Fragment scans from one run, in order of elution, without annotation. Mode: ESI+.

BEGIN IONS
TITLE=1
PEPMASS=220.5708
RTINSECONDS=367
105.0333 49
150.9843 9
157.0521 11
160.9915 9
163.0753 88
164.0771 17
179.0020 30
197.0122 12
198.0165 9
200.0620 14
209.0648 100
212.9830 10
215.0217 17
218.0682 47
END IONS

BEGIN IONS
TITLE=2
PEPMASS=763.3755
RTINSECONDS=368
146.9810 4
203.0425 2
221.0533 5
321.1418 7
365.1346 14
366.1390 6
421.2319 100
422.2339 20
423.2370 6
END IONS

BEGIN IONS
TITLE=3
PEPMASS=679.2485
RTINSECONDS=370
106.0366 2
191.1172 2
319.1918 2
337.1039 49
337.2060 6
338.1082 9
339.1137 3
365.1352 100
366.1392 21
END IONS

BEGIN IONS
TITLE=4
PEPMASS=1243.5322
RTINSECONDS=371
167.0837 11
763.3663 12
883.4007 11
943.4291 9
1063.4677 19
1064.4739 10
1123.5005 23
1124.4913 9
1183.5135 21
1184.5194 12
1185.5297 10
1239.5743 15
1240.5690 12
1243.5326 100
END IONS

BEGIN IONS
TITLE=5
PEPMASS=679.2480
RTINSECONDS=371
337.1036 38
337.2030 3
338.1063 12
365.1352 100
366.1383 18
367.1422 4
END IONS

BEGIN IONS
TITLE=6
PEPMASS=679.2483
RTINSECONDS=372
243.0933 3
261.1151 2
319.1924 3
337.1028 49
337.2033 7
338.1105 12
359.2785 2
365.1343 100
366.1383 31
367.1356 3
427.3388 2
677.4042 2
677.4225 2
END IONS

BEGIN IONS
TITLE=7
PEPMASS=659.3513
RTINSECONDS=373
107.0442 10
159.1143 10
161.1345 10
317.2126 10
321.1202 10
345.2822 10
365.1349 100
366.1384 17
371.1895 10
469.3368 10
472.3420 10
481.3722 15
656.2675 10
657.4932 11
END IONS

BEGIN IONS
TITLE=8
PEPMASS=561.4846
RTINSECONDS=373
105.0677 2
131.0866 2
135.1167 3
147.0874 2
149.0602 2
161.1320 2
245.1310 2
265.1042 2
337.2314 2
523.3297 2
525.4608 4
543.4775 4
559.3220 2
561.4870 100
END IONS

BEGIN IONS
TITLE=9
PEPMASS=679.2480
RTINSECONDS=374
151.1123 2
337.1042 35
338.1060 11
365.1347 100
366.1372 30
367.1395 3
END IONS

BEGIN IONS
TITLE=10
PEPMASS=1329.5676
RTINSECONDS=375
207.1131 12
467.2918 7
1029.4646 7
1089.4821 16
1149.5092 9
1150.5090 8
1209.5341 20
1210.5455 10
1211.5410 7
1269.5463 31
1270.5532 24
1325.6274 11
1326.6012 11
1329.5745 100
END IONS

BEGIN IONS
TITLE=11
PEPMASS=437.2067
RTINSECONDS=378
195.0110 5
217.0541 6
235.0640 8
241.0001 5
253.0745 4
261.0426 5
271.0832 7
279.0537 7
297.0628 14
298.1314 4
307.1362 15
315.0768 4
409.1812 4
437.2081 100
END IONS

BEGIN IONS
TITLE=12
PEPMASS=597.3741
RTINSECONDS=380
135.1200 11
177.0923 11
301.1394 45
302.1412 15
317.2050 21
318.2097 14
319.2230 100
320.2293 13
321.2214 13
407.2932 12
559.3798 11
577.3903 16
578.3907 21
595.3973 27
END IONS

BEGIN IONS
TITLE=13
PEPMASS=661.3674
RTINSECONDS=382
125.0020 11
163.0760 9
184.0710 9
246.1749 7
261.1119 8
319.2224 7
320.2289 9
337.1078 12
365.1336 100
366.1391 31
379.1560 7
469.3281 7
547.3635 7
661.3730 12
END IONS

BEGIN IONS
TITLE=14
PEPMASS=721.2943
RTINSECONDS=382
135.0821 5
184.0691 8
365.1346 64
366.1383 33
379.1511 100
380.1536 20
381.1580 9
419.1873 6
476.7598 5
684.3706 5
705.4761 5
706.4766 5
717.4709 6
719.4364 7
END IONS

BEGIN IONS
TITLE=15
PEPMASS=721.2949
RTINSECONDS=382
163.0754 5
320.1699 3
365.1345 71
366.1361 24
367.1426 4
379.1496 100
380.1525 17
381.1562 6
432.7234 3
541.3316 4
562.3254 4
717.4371 4
718.4088 4
719.4185 5
END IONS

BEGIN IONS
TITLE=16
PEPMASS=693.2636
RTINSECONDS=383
265.1464 8
319.2251 7
335.1875 9
337.1028 44
338.1042 10
353.1971 7
379.1488 100
380.1543 22
381.1046 7
390.2428 7
471.3447 6
471.4051 6
621.4124 7
691.4183 11
END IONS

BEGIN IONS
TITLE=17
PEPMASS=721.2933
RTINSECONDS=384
119.0464 9
153.0910 7
163.0715 8
184.0796 11
247.2028 7
365.1348 68
366.1396 11
379.1513 100
380.1524 39
381.1023 6
435.3161 7
705.4724 13
706.4821 8
719.4516 8
END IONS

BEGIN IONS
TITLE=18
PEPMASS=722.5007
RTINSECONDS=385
124.9993 5
148.1236 4
177.1189 5
184.0741 22
291.2326 5
365.1346 42
366.1366 17
379.1517 100
380.1565 28
381.1570 6
705.4746 7
719.4339 7
719.4877 6
722.5057 59
END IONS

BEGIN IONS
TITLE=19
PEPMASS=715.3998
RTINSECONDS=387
114.1032 6
177.1152 6
184.0734 6
227.1189 9
302.1147 6
309.1844 7
375.1992 6
375.2588 7
451.3100 7
455.3726 100
456.3752 33
604.8813 6
681.4169 7
712.4875 7
END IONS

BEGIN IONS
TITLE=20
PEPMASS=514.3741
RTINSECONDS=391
133.0848 19
221.1396 8
227.1303 7
245.1355 7
414.7666 15
419.2209 7
497.3374 9
503.3222 8
505.8651 55
506.3617 38
506.8708 13
508.3394 26
512.3243 13
514.3733 100
END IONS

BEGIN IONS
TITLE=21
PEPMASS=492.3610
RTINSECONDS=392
133.0854 9
137.0975 7
464.3109 7
475.3405 9
483.8479 51
484.3526 47
484.8534 11
485.3499 7
486.3258 28
486.8279 10
489.3624 7
490.3092 9
490.8110 14
492.3629 100
END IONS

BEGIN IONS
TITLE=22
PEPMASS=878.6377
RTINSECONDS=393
120.0840 2
131.0687 2
133.0840 3
177.1056 4
208.0612 2
227.1249 3
233.1204 2
255.1103 2
279.1397 2
357.1299 2
817.5927 3
861.6173 11
862.6230 4
878.6419 100
END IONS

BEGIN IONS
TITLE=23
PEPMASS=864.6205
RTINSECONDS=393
149.0591 4
181.1179 4
224.1653 4
237.1189 4
257.2412 5
365.1318 5
485.2865 4
681.4194 5
831.5427 5
847.5983 10
848.5836 4
861.6154 7
862.4740 5
864.6224 100
END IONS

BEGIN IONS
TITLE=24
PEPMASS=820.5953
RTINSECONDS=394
133.0864 7
177.1127 6
213.0375 5
221.1336 7
315.2926 9
316.2863 5
345.1937 5
635.3923 6
657.6588 5
803.5717 12
804.5902 8
817.5816 11
818.5912 8
820.5978 100
END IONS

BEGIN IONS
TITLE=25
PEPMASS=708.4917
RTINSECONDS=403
163.1080 2
183.1007 2
184.0740 2
210.1341 2
227.1262 2
365.1359 7
366.1344 3
403.2472 2
422.1719 2
449.4791 2
523.2768 2
704.5428 7
705.5350 6
708.4933 100
END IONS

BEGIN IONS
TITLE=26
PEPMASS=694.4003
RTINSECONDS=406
145.0672 9
147.0475 10
191.0768 9
221.0818 10
235.0981 8
239.0937 14
323.1577 5
355.2816 20
455.2316 5
497.2771 30
498.2773 15
499.2818 7
659.3696 7
694.4044 100
END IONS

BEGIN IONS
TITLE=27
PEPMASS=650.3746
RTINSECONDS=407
103.0217 20
147.0471 57
184.0741 26
191.0728 26
239.0949 25
337.1056 31
338.1071 20
365.1351 14
453.2496 87
454.2549 21
455.2533 12
466.4024 14
467.3864 16
650.3765 100
END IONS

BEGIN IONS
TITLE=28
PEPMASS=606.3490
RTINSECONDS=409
97.0633 16
145.0670 21
147.0460 52
191.0722 34
192.0765 15
193.0653 14
265.1162 14
279.1242 16
366.1443 13
367.1777 14
409.2245 100
410.2279 34
572.3154 14
606.3517 96
END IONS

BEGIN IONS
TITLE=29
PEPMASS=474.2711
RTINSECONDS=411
103.0209 6
133.0967 6
166.0856 8
183.2083 6
189.0935 22
221.0845 9
233.1155 6
235.0983 8
237.1110 7
277.1466 100
278.1474 22
377.3257 26
378.3283 9
464.3154 7
END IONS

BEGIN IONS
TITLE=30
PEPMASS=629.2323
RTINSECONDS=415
149.0252 2
149.0594 4
163.0732 4
227.1100 2
261.1102 9
275.2045 3
295.1937 4
325.1967 4
335.1542 2
337.1059 3
338.1100 4
609.4031 3
627.4257 3
629.2350 100
END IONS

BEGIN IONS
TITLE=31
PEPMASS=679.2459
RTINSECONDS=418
184.0919 3
227.1228 3
337.1029 46
338.1078 14
339.1100 4
365.1335 100
366.1403 20
367.1359 6
387.2440 3
617.4290 3
660.4314 5
676.3998 3
676.4583 3
677.4583 7
END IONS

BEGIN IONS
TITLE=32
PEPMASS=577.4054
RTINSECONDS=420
95.0829 5
107.0463 5
267.1609 6
285.1713 14
303.1889 6
337.0995 10
365.1333 14
366.1367 6
397.3459 66
398.3514 20
415.3561 9
495.3612 13
575.4112 100
577.4080 20
END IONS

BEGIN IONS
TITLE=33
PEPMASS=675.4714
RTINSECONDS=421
102.0661 4
133.0897 4
155.1365 5
333.1854 5
337.1042 47
338.1057 11
344.1646 4
365.1343 100
366.1375 6
401.2615 3
660.4692 3
666.9847 3
667.4642 4
675.4729 39
END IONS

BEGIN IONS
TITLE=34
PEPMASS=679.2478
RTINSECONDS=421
189.1228 5
227.1254 4
337.1035 58
338.1102 10
365.1354 100
366.1387 35
389.2186 6
401.2164 5
437.3430 4
659.4602 5
663.4645 6
665.4290 4
669.4352 7
677.4294 5
END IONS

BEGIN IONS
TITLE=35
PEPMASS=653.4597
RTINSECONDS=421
109.1007 5
123.1176 5
133.0848 12
325.1960 5
337.1033 83
338.1075 22
365.1360 21
376.1976 4
601.4151 4
635.4044 4
644.9540 13
651.3886 5
651.4369 4
653.4612 100
END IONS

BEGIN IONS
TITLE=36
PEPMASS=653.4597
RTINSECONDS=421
133.0854 11
163.0735 6
177.1181 8
337.1044 100
338.1077 27
339.1108 8
365.1347 24
366.1363 6
483.3663 8
644.9487 13
645.4520 10
645.9429 6
647.4312 6
653.4637 96
END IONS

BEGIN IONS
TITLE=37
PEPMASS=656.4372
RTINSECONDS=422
102.0671 13
133.0865 18
337.1121 11
365.1353 46
366.1346 25
387.2325 9
483.3669 11
484.3740 12
639.4496 9
644.9461 14
653.4616 100
653.9642 57
654.4683 18
656.4375 80
END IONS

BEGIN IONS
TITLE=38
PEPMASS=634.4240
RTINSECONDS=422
124.0820 8
133.0868 21
262.1112 9
325.1963 11
337.1034 14
365.1357 8
622.9370 7
623.4353 11
631.2387 40
631.4479 100
631.9507 58
632.2358 7
632.4511 52
634.4299 66
END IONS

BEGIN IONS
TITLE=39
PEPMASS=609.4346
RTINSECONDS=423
105.0324 11
133.0856 10
163.0749 34
164.0771 6
177.1122 3
221.1172 11
369.1295 4
395.3663 23
396.3662 7
509.4142 4
531.3881 12
600.9227 8
601.4261 7
609.4363 100
END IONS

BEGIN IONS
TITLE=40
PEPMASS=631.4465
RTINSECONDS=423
133.0857 2
261.1092 25
262.1124 4
287.0874 3
337.1033 3
377.2141 2
409.1253 24
410.1283 4
507.1991 9
622.9327 2
629.2356 100
631.4487 14
END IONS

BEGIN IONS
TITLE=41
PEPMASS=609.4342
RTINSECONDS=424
105.0366 12
153.0960 13
163.0735 54
199.1485 12
221.1157 20
365.1270 13
369.1295 13
395.3650 64
396.3651 34
411.3627 17
429.3727 12
447.3831 12
600.9211 14
609.4360 100
END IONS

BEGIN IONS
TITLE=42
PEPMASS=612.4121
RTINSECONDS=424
102.0681 12
209.1008 14
325.2001 12
337.1035 33
395.3675 62
396.3677 19
397.3666 17
600.9272 17
601.4282 18
603.4114 13
609.4374 54
609.9367 62
610.4329 38
612.4127 100
END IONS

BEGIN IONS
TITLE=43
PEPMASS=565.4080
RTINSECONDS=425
102.0662 3
133.0848 8
177.1081 3
261.1111 4
325.1952 3
333.1828 3
377.2094 4
556.8957 26
557.3976 13
557.8984 8
558.3990 4
559.3746 7
559.8801 3
565.4114 100
END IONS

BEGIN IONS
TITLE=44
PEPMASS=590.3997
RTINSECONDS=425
133.0901 11
177.1126 11
219.1132 10
411.3575 27
503.3625 11
535.4036 12
556.9055 19
557.9030 11
560.3755 17
579.4124 22
587.4199 87
587.9204 49
588.4298 30
590.4034 100
END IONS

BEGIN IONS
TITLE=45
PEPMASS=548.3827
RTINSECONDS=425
133.0841 6
265.1602 4
285.2798 5
287.1745 5
289.1656 4
309.1899 6
329.2999 6
450.2718 6
537.3622 23
537.8602 8
538.3616 7
545.8735 100
546.3770 74
546.8774 29
END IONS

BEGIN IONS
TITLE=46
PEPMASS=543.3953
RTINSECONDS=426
102.0666 3
124.0807 4
133.0852 10
177.1124 6
436.7710 3
525.3740 3
534.8838 42
535.3879 27
535.8895 8
536.3796 3
537.3610 10
537.8624 5
538.3644 5
543.3985 100
END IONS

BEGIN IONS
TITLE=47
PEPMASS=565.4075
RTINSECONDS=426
124.0819 8
133.0839 18
177.1086 7
261.1103 14
325.1902 11
326.1963 9
516.8538 7
523.3419 9
534.8818 9
556.8992 22
557.3970 26
559.3712 8
559.8832 15
565.4097 100
END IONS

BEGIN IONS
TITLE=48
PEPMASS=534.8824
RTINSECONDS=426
133.0842 31
233.0769 9
265.1617 10
329.3052 9
349.7685 9
428.2622 15
437.2798 9
497.3840 8
526.3679 9
527.8700 9
532.3683 10
532.8624 9
533.3707 10
534.8825 100
END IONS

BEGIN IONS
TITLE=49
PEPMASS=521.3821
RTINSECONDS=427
102.0660 3
133.0855 11
177.1127 3
377.2116 3
406.2486 4
414.7571 5
417.2383 4
512.8710 56
513.3716 26
513.8718 12
514.3734 4
515.3492 16
515.8485 11
521.3834 100
END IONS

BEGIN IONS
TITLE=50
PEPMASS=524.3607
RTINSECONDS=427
133.0846 15
177.1131 10
333.1878 8
512.8719 66
513.3740 38
513.8724 16
514.3734 8
515.3478 50
515.8491 19
516.3501 11
521.3845 100
521.8853 98
522.3858 43
524.3628 83
END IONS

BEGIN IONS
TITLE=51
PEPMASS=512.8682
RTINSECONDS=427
133.0843 26
141.1639 10
221.1345 11
265.1623 13
327.1914 11
406.2464 14
414.7612 12
417.7398 13
504.3541 19
504.8586 12
509.8429 13
510.3364 9
511.3380 10
512.8715 100
END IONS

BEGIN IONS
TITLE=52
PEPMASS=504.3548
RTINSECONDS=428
133.0848 10
177.1113 8
276.1536 9
285.2769 8
333.1892 9
395.2254 12
406.2438 14
493.3351 62
493.8378 39
501.3154 9
501.3788 12
501.8490 100
502.3493 73
502.8522 23
END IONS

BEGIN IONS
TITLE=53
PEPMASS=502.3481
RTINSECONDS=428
133.0849 16
177.1122 11
254.1413 8
395.2278 12
490.8583 74
491.3572 67
491.8617 21
493.3349 45
493.8356 37
494.3388 13
499.3709 100
499.8706 66
500.3737 30
502.3495 94
END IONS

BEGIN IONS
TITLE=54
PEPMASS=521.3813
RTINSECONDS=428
109.1007 10
111.0761 10
133.0863 13
177.1097 9
196.0855 11
414.0905 11
479.3072 10
490.8580 16
494.3591 10
512.8701 46
513.3708 50
515.3472 15
515.8546 38
521.3828 100
END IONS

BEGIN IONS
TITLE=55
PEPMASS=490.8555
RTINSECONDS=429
177.1107 25
221.1398 17
243.1555 11
285.2744 13
295.6870 12
313.2706 10
329.3008 14
349.7717 11
375.2033 12
384.2334 18
393.2486 17
395.2242 18
482.3405 12
490.8577 100
END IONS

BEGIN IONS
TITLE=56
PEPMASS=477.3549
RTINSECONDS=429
102.0665 6
133.0845 11
177.1111 7
285.2775 5
370.7330 9
371.2345 4
373.2105 7
468.8441 100
469.3448 60
469.8466 11
470.3440 11
471.3210 45
471.8202 19
477.3579 65
END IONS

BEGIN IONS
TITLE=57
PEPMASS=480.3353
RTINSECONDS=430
133.0847 15
362.2209 17
373.2115 16
460.3318 11
468.8460 79
469.3459 52
469.8485 19
471.3218 100
471.8222 32
472.3279 12
477.3591 42
477.8591 44
478.3570 23
480.3381 60
END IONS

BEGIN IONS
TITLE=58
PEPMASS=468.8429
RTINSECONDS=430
133.0852 17
221.1369 17
230.1522 9
232.1278 11
285.2763 10
305.7411 12
306.2515 10
362.2209 16
362.7198 15
373.2159 10
460.3274 21
460.8297 11
465.8072 11
468.8440 100
END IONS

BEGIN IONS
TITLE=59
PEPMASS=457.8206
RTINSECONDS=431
133.0841 11
177.1106 13
340.2075 11
348.7175 9
351.2009 23
446.8307 78
447.3335 61
447.8318 22
449.3090 100
449.8105 36
450.3143 9
455.3454 30
455.8434 17
457.8220 78
END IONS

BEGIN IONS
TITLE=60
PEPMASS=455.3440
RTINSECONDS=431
133.0854 13
254.1412 5
325.2879 5
326.2923 5
333.1924 6
340.2086 9
348.7203 8
351.1995 8
446.8320 100
447.3307 37
447.8351 14
449.3092 61
449.8133 22
455.3464 50
END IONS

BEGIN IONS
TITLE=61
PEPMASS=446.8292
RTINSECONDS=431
133.0855 30
177.1142 20
232.1310 20
243.1514 26
329.3064 18
340.2085 45
348.7213 23
351.1915 21
438.3170 48
438.8156 30
439.3140 18
444.2414 16
445.3279 20
446.8299 100
END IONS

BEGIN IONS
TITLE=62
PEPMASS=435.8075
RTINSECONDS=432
133.0845 14
177.1097 14
254.1412 12
329.1888 38
377.2119 10
417.3351 13
424.8159 39
425.3203 39
425.8238 13
427.2966 100
427.7983 38
428.2974 18
433.3282 12
435.8089 68
END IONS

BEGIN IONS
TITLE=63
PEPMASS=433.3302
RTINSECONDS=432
133.0831 15
177.1105 11
188.0989 11
318.1931 17
329.1862 13
329.6867 8
416.3008 21
417.3361 9
424.8172 100
425.3191 48
425.8154 20
427.2963 81
427.8001 22
433.3289 33
END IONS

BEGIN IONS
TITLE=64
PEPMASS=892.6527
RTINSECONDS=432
133.0847 7
173.0127 5
177.1110 5
184.1217 5
243.1740 7
271.0547 5
764.9723 5
809.5646 7
810.4493 5
875.6322 5
876.6237 5
888.5529 5
889.5405 7
892.6562 100
END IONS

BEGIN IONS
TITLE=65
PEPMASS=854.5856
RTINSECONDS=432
141.0717 2
184.0665 2
203.0873 2
247.0835 2
292.2514 3
503.3268 2
849.6199 2
850.6367 12
851.5256 3
851.6411 12
852.5190 2
852.5576 3
853.0351 2
854.5891 100
END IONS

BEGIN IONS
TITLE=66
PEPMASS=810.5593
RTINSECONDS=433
184.0701 2
789.5867 2
806.6101 12
807.5005 2
807.6089 7
808.5303 2
808.6089 4
810.5636 100
END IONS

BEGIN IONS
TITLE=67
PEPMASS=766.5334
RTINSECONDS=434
283.2588 2
449.2986 3
745.5438 3
747.5546 2
762.5864 18
763.5836 9
764.5915 3
766.5367 100
END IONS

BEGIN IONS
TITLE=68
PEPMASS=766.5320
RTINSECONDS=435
121.0636 10
145.0954 10
164.0651 10
171.1168 9
197.1168 10
244.1205 10
331.2168 9
407.3175 10
579.4047 10
648.4174 10
751.4937 10
762.5898 23
763.5889 11
766.5404 100
END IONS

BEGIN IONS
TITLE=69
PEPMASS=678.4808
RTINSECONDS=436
337.1038 23
338.1092 3
365.1360 43
366.1379 8
367.1418 2
658.5085 2
674.5295 8
675.4714 2
675.5365 6
676.5372 2
678.4839 100
END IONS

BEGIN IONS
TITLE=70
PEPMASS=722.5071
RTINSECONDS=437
163.1573 6
275.1452 5
283.2589 6
365.1293 7
381.1031 7
391.2176 5
467.3565 7
489.3661 5
703.4758 5
718.5544 5
719.4280 6
719.5624 8
720.4240 6
722.5077 100
END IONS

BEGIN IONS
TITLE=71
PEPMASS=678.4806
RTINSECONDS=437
109.0675 2
155.1743 2
292.2005 2
327.1444 3
337.1045 41
338.1084 13
365.1349 72
366.1394 21
366.2346 3
367.1409 8
657.5064 3
674.5232 5
675.5397 5
678.4833 100
END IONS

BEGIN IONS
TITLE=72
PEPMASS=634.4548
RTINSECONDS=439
159.1170 2
265.1659 2
279.2330 2
323.1795 2
337.1017 2
353.3008 2
613.4842 2
614.4869 3
615.4659 3
630.5095 2
631.5040 5
632.4352 2
632.4954 3
634.4562 100
END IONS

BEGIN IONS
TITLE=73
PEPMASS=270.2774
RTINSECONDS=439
98.9845 7
102.0902 8
133.0977 7
145.1003 10
153.0222 10
158.1554 14
158.9640 8
172.1326 8
182.8829 7
228.2260 14
229.2184 7
232.0715 8
268.1606 5
270.2794 100
END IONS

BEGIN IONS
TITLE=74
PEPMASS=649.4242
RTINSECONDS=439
112.0357 7
184.0705 12
198.0279 7
240.1515 7
261.1108 8
308.1472 10
337.1039 100
338.1055 35
363.2541 9
391.2845 7
633.4516 10
634.9210 7
647.4520 14
649.4331 49
END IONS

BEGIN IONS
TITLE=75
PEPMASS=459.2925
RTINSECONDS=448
109.0251 10
125.0235 12
127.0391 21
171.0275 12
199.0227 100
217.0340 100
255.0792 11
273.0977 53
274.1012 27
283.2606 12
329.1564 41
425.3727 13
457.2998 12
457.3478 80
END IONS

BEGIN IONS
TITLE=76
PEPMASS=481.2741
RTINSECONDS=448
141.1134 8
164.9142 5
173.1340 6
174.8560 6
201.0271 5
233.1084 5
243.1337 6
285.8026 7
341.2381 8
401.7435 6
445.3387 5
466.3848 17
478.7806 5
481.2747 100
END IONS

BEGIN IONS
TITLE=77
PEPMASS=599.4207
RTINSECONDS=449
109.0924 7
133.0839 16
141.1132 12
309.2782 54
310.2786 19
365.1361 32
427.3504 9
517.3521 9
590.9091 10
591.4138 9
591.9083 8
592.4070 7
597.4207 8
599.4232 100
END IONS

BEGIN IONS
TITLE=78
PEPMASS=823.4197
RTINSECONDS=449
142.1150 10
225.1518 8
235.2137 9
237.1538 8
365.1339 43
366.1431 14
425.1104 9
425.2129 8
481.2756 100
482.2800 20
483.2905 9
538.8616 10
697.1359 9
821.5539 14
END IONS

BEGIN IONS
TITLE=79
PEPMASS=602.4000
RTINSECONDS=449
261.1064 33
309.2757 60
310.2819 30
365.1341 100
366.1445 13
411.3495 15
427.3562 21
447.2773 12
559.2983 12
591.9091 13
599.4153 25
599.9231 48
600.4190 29
602.4045 45
END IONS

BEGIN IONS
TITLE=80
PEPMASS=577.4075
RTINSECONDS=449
133.0872 16
265.1414 9
309.2788 63
310.2849 13
337.1034 20
365.1400 12
479.3915 12
496.4179 9
501.3703 14
568.8981 22
569.4031 11
571.3735 11
575.4072 12
577.4070 100
END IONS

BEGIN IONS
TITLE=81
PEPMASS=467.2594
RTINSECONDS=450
106.9661 9
123.1132 8
125.0620 8
133.0909 10
171.1169 9
233.2299 8
253.1297 8
276.2808 11
311.2716 13
337.1153 13
397.3443 10
401.2256 8
451.3647 9
467.2604 100
END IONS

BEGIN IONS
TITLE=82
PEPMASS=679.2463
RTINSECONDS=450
92.0566 3
161.0967 3
186.1261 3
300.1863 3
337.1028 36
338.1071 14
347.1728 3
365.1347 100
366.1378 24
367.1382 4
390.2115 3
467.2614 4
491.3692 3
677.4729 7
END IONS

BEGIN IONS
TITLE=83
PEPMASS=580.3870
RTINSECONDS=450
309.2770 73
310.2841 23
497.4210 17
501.3761 100
502.3766 15
503.3759 16
568.8864 15
569.4020 23
570.4163 13
571.3756 32
577.4106 42
577.9100 76
578.4122 35
580.3884 60
END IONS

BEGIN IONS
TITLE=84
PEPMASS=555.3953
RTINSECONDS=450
133.0865 7
247.2413 5
276.1517 5
301.1434 5
309.2776 93
310.2815 23
486.3139 5
546.8818 49
547.3848 35
547.8868 14
549.3596 13
549.8578 7
553.3779 6
555.3976 100
END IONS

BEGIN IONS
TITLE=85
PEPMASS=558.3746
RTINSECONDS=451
133.0848 8
309.2776 100
310.2829 24
339.7118 7
479.3941 20
546.8797 9
547.3860 14
549.3630 19
549.8562 12
550.3583 7
555.3955 31
555.8977 48
556.3984 30
558.3737 63
END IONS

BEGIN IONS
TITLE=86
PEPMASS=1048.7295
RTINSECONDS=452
155.1420 5
156.0919 6
167.0709 5
233.1660 5
243.1863 6
265.1528 5
309.2782 100
310.2808 30
335.2669 5
403.2310 5
603.3141 5
978.7050 5
1031.7184 6
1048.7325 97
END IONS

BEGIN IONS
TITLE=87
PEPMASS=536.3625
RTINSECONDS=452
309.2768 100
310.2810 43
311.2859 8
524.8683 50
525.3736 36
525.8741 8
526.3696 7
527.3399 25
527.8458 15
528.3561 21
533.3846 50
533.8892 45
534.3859 33
536.3669 73
END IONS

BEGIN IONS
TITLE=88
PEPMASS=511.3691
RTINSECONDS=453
133.0861 13
309.2785 100
310.2792 16
437.2180 5
476.3084 5
491.3715 6
502.8571 25
503.3600 30
503.8598 12
504.3549 6
505.3365 31
505.8341 12
506.3439 7
511.3704 50
END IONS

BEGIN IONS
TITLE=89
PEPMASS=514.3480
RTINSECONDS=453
309.2782 100
310.2817 36
349.1797 7
481.3493 14
502.8573 29
503.3569 30
503.8588 7
505.3343 27
505.8359 21
506.3371 16
511.3722 43
511.8712 23
512.3789 16
514.3505 77
END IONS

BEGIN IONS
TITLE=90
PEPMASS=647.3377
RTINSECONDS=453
142.9386 7
157.0995 6
165.0904 6
207.0989 9
239.0844 8
243.1213 6
288.1498 9
337.1039 44
365.1318 8
527.3911 30
528.3945 9
529.3979 7
629.4620 6
647.3387 100
END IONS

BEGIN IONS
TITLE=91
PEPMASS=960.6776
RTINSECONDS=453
125.0953 4
177.1136 3
184.0717 4
211.0977 3
309.2774 100
310.2790 19
335.2919 4
353.3081 4
372.1900 4
553.3801 3
943.6614 10
957.5618 3
958.6571 3
960.6835 71
END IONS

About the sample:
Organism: Homo sapiens
Acquired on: maXis
Preparation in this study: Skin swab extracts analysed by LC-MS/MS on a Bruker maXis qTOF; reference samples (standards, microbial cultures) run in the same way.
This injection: material: skin swab
Dataset: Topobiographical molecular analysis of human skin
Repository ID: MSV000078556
